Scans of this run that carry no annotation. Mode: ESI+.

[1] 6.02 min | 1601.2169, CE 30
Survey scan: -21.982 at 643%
1601.2360 10
813.6114 8
812.6013 14
811.5999 15
810.5971 8
789.6215 5
629.5401 4
628.5341 7
627.5308 5
185.0768 10
184.0734 100
146.9817 21
124.9996 8
86.0964 22

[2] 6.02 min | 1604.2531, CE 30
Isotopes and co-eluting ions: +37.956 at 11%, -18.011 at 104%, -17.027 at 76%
1604.2334 8
815.6339 4
789.6181 4
185.0768 11
184.0734 100
124.9999 7
86.0965 14

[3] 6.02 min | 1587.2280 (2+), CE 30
810.6000 10
789.6165 7
506.3601 6
504.3457 15
304.2178 6
198.0895 8
185.0767 10
184.0734 100
146.9820 8
125.0006 5
86.0964 23

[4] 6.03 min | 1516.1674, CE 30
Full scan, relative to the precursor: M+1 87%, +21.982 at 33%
788.6165 31
184.0735 100
86.0966 7

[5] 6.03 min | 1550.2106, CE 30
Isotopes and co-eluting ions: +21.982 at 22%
1550.2048 10
788.6161 10
762.5988 10
184.0734 100
125.0001 6
86.0964 12

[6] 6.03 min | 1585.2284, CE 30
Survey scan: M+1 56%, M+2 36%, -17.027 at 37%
1585.2296 4
789.6185 6
788.6134 7
185.0771 6
184.0734 100
124.9998 5
86.0965 10

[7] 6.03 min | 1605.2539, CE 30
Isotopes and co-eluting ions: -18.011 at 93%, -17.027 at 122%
816.6360 5
815.6317 4
790.6205 4
185.0769 14
184.0734 100
125.0000 7
86.0964 17

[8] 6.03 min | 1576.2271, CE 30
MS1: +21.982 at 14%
789.6195 11
788.6161 11
185.0766 6
184.0733 100
124.9998 6
86.0964 11

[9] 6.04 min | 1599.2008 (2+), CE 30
1599.2175 84
811.5993 88
810.5980 100
788.6179 8
752.5280 26
751.5254 32
628.5349 35
627.5315 47
606.5509 12
605.5501 18
304.2030 4
198.0891 10
184.0733 93
146.9817 92
95.0858 4
90.0626 4
86.0964 45
71.0731 6

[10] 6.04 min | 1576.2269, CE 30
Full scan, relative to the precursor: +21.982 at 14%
1576.2249 7
788.6160 21
184.0733 100
124.9999 5
86.0964 11

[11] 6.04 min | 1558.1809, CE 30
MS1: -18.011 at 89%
789.6190 9
788.6157 10
185.0769 6
184.0734 100
124.9998 5
86.0964 10

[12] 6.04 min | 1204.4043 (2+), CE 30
1599.2183 9
1598.2003 9
812.6010 5
811.6025 41
810.5984 100
752.5280 14
751.5250 36
628.5368 15
627.5322 43
606.5500 6
605.5506 18
304.2004 4
184.0736 5
146.9818 79
86.0964 27

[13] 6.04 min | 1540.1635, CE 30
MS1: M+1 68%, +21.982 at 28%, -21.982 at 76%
811.5930 9
810.5952 9
788.6168 27
629.5502 53
341.3042 16
304.2274 7
184.0734 100
146.9819 11
86.0962 8

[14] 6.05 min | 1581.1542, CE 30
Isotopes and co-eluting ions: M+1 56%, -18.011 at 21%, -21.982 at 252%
811.6016 63
810.5988 69
791.6226 4
790.6178 6
752.5270 15
751.5258 20
628.5346 18
627.5305 24
606.5556 9
605.5463 11
304.2280 4
186.0779 10
185.0771 20
184.0735 100
146.9817 75
124.9998 7
86.0965 37

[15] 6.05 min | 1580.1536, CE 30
810.5983 54
791.6268 7
790.6238 9
789.6155 6
751.5248 15
627.5326 15
605.5502 7
186.0778 9
185.0769 21
184.0735 100
146.9818 28
124.9999 7
86.0965 22

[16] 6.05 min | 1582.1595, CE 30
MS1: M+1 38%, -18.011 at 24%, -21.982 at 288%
812.6038 69
811.6022 94
810.5973 64
753.5323 7
752.5250 28
751.5212 19
629.5360 6
628.5314 29
627.5264 22
606.5519 6
605.5463 6
304.2017 14
185.0767 5
184.0734 100
146.9818 94
125.0004 5
86.0966 34

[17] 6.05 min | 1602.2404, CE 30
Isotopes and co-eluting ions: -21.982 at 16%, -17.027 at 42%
1602.2334 5
814.6376 7
788.6179 9
184.0734 100
124.9998 6
86.0965 14

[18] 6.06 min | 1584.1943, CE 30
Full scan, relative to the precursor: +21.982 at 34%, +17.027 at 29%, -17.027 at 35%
788.6187 13
184.0734 100
86.0965 10

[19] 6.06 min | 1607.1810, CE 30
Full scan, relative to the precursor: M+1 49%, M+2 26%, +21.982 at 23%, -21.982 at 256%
837.6155 32
836.6042 24
815.5338 13
811.5999 49
810.5977 50
788.6229 6
777.5335 7
752.5215 7
751.5209 17
712.6737 8
628.5333 7
627.5323 18
606.5501 5
304.2209 17
184.0734 100
146.9818 75
95.0851 6
86.0966 41

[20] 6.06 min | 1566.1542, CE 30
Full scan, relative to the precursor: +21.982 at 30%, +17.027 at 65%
655.5660 100
629.5497 58
341.3054 22
304.2009 11
184.0736 54
146.9823 6
109.1008 5
95.0855 16
93.0699 9
91.0542 5
85.1011 10
81.0699 5
79.0542 4
71.0855 10

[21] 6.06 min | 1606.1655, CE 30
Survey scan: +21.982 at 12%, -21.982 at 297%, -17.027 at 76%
836.6151 39
814.5323 12
810.5988 46
777.5273 11
751.5208 15
653.5447 16
627.5312 19
605.5479 5
304.2274 9
186.0783 4
185.0761 13
184.0734 100
146.9818 55
124.9994 5
86.0965 24

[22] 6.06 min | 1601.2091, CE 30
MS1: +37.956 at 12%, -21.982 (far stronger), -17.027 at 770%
812.6064 10
811.5942 16
810.5945 14
304.2208 13
185.0762 10
184.0735 100
146.9821 19
124.9999 6
86.0966 36

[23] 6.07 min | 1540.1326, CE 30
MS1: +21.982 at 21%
770.5706 4
629.5501 100
341.3051 27
184.0735 8
109.1011 4
95.0855 8
93.0699 6
81.0699 6
71.0856 5

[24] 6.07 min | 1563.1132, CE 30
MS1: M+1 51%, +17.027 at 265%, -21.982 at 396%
793.5546 100
792.5504 95
750.5079 13
749.5097 17
652.5349 56
651.5314 57
630.5552 11
629.5496 5
341.3048 9
304.1978 10
184.0737 25
164.0082 55
120.9662 40
95.0857 4

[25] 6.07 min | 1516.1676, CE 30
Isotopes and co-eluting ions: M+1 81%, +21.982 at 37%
788.6143 25
304.2023 15
184.0733 100

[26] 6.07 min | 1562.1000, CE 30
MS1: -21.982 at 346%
792.5507 100
749.5090 16
651.5323 59
629.5511 13
341.3062 8
304.2287 6
185.0777 8
184.0734 42
164.0084 41
120.9662 29
95.0854 5
86.0966 4

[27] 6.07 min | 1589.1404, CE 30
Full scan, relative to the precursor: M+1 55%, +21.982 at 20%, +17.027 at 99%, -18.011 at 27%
819.5668 30
818.5663 33
793.5516 26
792.5450 29
775.5331 7
678.5541 11
677.5505 9
652.5446 11
651.5279 9
630.5550 39
629.5480 65
341.3047 27
304.2256 22
184.0734 100
164.0080 39
120.9661 38
95.0857 8
86.0965 9

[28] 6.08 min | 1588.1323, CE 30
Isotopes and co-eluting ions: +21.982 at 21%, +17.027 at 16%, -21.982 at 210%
818.5622 41
792.5531 31
775.5279 4
749.4991 4
677.5432 15
651.5295 16
629.5500 51
341.3033 21
304.2349 5
304.1928 6
185.0762 15
184.0734 100
164.0090 24
120.9659 18
86.0964 14

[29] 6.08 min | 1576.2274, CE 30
789.6192 11
788.6159 11
185.0770 6
184.0733 100
124.9997 5
86.0964 10

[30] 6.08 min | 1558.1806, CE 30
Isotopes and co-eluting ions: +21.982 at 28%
789.6196 15
788.6168 17
185.0768 6
184.0733 100
124.9999 4
86.0965 8

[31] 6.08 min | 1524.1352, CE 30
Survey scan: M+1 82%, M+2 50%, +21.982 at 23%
1167.3163 8
1040.5156 8
710.6444 11
655.5630 12
629.5488 100
613.5559 9
609.3586 9
391.3188 30
385.9682 9
365.3058 9
341.3041 30
304.2201 31
111.7154 8
96.3095 8
95.0858 10
93.0696 9
82.0327 8
81.0699 14

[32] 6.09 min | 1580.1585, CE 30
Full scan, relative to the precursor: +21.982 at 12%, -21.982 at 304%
811.6005 98
810.5966 100
752.5325 22
751.5239 28
628.5344 29
627.5304 30
606.5547 10
605.5499 16
304.2268 12
304.1839 4
184.0733 38
146.9818 86
86.0964 31

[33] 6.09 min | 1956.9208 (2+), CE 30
815.5306 19
814.5335 51
810.5992 7
793.5538 5
792.5474 22
789.6135 5
788.6097 19
651.5311 6
304.2182 19
184.0735 100
146.9820 7
86.0966 14

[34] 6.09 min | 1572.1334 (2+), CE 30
1322.9122 10
999.4417 9
815.5288 14
814.5311 39
810.5975 14
793.5552 11
792.5433 10
304.1960 37
184.0734 100
164.0089 10
142.7384 9
120.9670 9
71.7063 8

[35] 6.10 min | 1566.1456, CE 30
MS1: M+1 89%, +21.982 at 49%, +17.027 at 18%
814.5246 4
655.5652 100
629.5496 76
341.3052 28
304.2039 14
184.0737 19
109.1011 4
95.0856 12
93.0702 5
83.0856 5
81.0699 15
79.0542 5
71.0856 6

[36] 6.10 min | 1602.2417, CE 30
1602.2347 8
814.6459 10
810.6011 8
788.6204 9
184.0735 100
146.9817 7
124.9998 8
86.0965 14

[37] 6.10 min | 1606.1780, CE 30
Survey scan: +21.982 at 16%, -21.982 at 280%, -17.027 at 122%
1015.9641 10
837.6220 94
836.6088 100
815.5377 85
814.5301 75
810.6063 18
786.3445 11
778.5377 14
777.5306 32
710.6133 14
654.5463 17
653.5474 33
465.2332 27
304.2163 37
184.0728 54
167.9798 14
146.9821 100
86.0965 42

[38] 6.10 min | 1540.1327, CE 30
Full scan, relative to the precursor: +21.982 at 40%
629.5500 100
341.3050 36
109.1011 4
95.0856 8
93.0700 6
85.1013 4
81.0699 7
71.0857 5

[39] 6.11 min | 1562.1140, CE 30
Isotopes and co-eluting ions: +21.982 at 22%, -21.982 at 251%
793.5546 92
792.5511 100
750.5099 20
749.5042 24
652.5347 61
651.5313 68
630.5537 8
629.5493 14
341.3046 12
304.2021 9
184.0737 7
164.0084 66
120.9662 53

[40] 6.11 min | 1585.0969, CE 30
815.5223 33
814.5212 37
487.2187 4
465.2358 6
304.2173 6
185.0768 6
184.0733 100
167.9793 10
124.9997 5
86.0964 10

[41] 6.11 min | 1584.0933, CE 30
814.5201 74
771.4865 4
465.2367 9
304.2228 4
184.0734 100
167.9797 8
86.0963 8

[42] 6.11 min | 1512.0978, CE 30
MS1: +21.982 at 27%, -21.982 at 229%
792.5486 100
749.5046 12
742.5338 68
699.4970 5
651.5319 49
629.5496 6
601.5177 12
579.5306 5
341.3035 6
304.2332 6
304.1929 11
184.0733 5
164.0082 58
120.9662 39

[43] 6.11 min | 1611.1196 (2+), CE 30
2121.6824 9
1673.5341 10
1228.3778 8
841.5505 32
840.5457 15
815.5223 13
814.5264 26
793.5565 9
304.2100 49
201.6508 7
184.0729 100
164.0093 10
151.6485 8
106.9354 8

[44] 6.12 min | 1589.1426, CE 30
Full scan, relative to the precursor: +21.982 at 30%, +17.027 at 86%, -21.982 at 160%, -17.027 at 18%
1209.4850 23
1185.2609 22
1055.2786 20
819.5622 42
818.5669 98
793.5437 25
792.5410 39
630.5504 97
629.5494 82
341.3036 28
304.1936 40
184.0736 100
164.0087 42
120.9660 36
103.4366 19
95.0855 23
93.7408 18
87.5955 18

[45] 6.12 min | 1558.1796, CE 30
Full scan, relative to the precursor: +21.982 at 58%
788.6175 22
304.2062 9
184.0733 100
86.0966 8

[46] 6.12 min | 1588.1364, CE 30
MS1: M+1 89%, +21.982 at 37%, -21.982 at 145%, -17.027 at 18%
1337.2267 16
818.5624 60
792.5462 60
677.5512 18
651.5307 19
631.6149 11
629.5517 76
341.3043 20
304.2024 50
265.1854 11
263.3722 10
192.0353 14
184.0731 100
164.0074 23
154.7480 11
94.2999 11
88.6582 11

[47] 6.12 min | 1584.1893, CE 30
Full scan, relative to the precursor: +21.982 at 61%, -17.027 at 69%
814.5224 100
465.2354 5
304.2126 14
184.0733 90
167.9801 13
86.0964 5

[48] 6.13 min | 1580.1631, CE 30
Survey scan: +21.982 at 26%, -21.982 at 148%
1079.4983 9
810.5929 100
751.5204 16
711.0201 10
627.5358 37
419.0685 9
405.4427 8
304.2278 26
198.3526 7
184.0732 36
146.9821 62
136.9496 8
86.0963 12

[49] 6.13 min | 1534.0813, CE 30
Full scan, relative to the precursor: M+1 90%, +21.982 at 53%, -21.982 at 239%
900.2910 5
814.5272 100
764.5168 76
742.5285 4
530.2601 4
494.2629 7
465.2408 8
429.2383 6
304.2195 18
237.4192 4
184.0735 85
167.9801 20
124.9379 4
111.6806 5
96.3777 4
86.0967 4
74.4091 4

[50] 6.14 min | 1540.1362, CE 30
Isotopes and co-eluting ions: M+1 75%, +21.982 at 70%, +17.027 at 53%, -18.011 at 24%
1425.3170 10
969.1257 10
820.5992 15
798.5481 10
764.5165 14
629.5477 100
341.3062 12
304.2016 37
207.7380 10
203.5507 9
199.7370 10
154.1706 9
91.1330 8
75.7754 9

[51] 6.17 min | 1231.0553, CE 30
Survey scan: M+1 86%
710.4567 5
665.5098 78
588.5321 100
490.0841 4
409.4300 5
350.4351 4
349.3473 4
327.1274 5
304.2002 20
290.8052 5
87.0777 5

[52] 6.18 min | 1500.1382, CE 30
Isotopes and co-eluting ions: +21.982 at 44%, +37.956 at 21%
613.5572 4
606.5538 89
605.5502 100
392.3274 14
391.3211 53
364.2609 20
363.2896 12
304.2255 13
135.1163 5
123.1165 5
121.1011 5
109.1012 6
97.1009 6
95.0857 27
93.0700 11
83.0855 5
81.0700 24
71.0855 7

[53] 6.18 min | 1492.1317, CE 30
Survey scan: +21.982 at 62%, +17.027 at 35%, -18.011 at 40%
605.5496 100
304.2142 4
95.0855 5
81.0698 4

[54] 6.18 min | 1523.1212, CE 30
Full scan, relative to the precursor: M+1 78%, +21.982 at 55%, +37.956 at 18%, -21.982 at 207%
1011.5161 8
777.5579 54
776.5511 57
769.5535 75
768.5518 79
734.5174 14
733.5152 13
725.5049 11
710.6059 8
628.5328 17
627.5278 38
605.5489 27
304.2281 12
304.1872 13
164.0083 100
135.1171 8
120.9662 87
81.0700 8

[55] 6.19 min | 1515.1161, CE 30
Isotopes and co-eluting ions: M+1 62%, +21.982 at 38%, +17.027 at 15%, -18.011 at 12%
769.5554 92
768.5524 100
726.5101 10
725.5078 15
628.5342 21
627.5299 31
606.5532 22
605.5464 17
304.2263 6
184.0735 12
164.0084 81
120.9662 64
97.1014 4
95.0856 4
81.0699 5

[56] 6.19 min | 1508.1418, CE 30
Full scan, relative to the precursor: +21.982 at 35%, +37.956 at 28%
754.5612 7
613.5527 11
392.2923 7
391.3203 100
364.2615 40
363.2887 15
304.2144 12
279.2664 4
266.2842 8
184.0734 12
121.1009 4
109.1010 8
95.0854 8
93.0700 8
81.0699 11

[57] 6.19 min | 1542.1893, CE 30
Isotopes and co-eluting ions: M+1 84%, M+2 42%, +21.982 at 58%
788.6161 18
605.5468 4
304.2007 9
184.0733 100
86.0962 5

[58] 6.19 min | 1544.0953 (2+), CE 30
798.5358 41
790.5319 100
441.2321 5
304.2019 15
185.9898 5
184.0735 45
167.9793 11

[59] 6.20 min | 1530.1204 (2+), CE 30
1639.4170 5
791.5353 16
790.5457 29
776.5579 100
768.5461 8
733.5163 32
643.5587 4
635.5361 9
605.5496 10
493.2714 7
304.2343 8
304.1929 12
281.9896 4
279.2666 5
184.0740 9
164.0085 35
120.9657 20
86.4972 4

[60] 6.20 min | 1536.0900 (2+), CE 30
790.5313 100
605.5506 5
441.2374 6
304.2210 7
184.0734 26
167.9796 6

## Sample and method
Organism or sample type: Homo sapiens
Acquired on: Thermo Q Exactive HF hybrid Orbitrap
Time: 6 days
Treatment: fatty acid supplementation
Genotype: HADHA mutant
Material: iPSC-derived cardiomyocytes
Method: reversed phase C18, positive mode
Mass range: highmz
Data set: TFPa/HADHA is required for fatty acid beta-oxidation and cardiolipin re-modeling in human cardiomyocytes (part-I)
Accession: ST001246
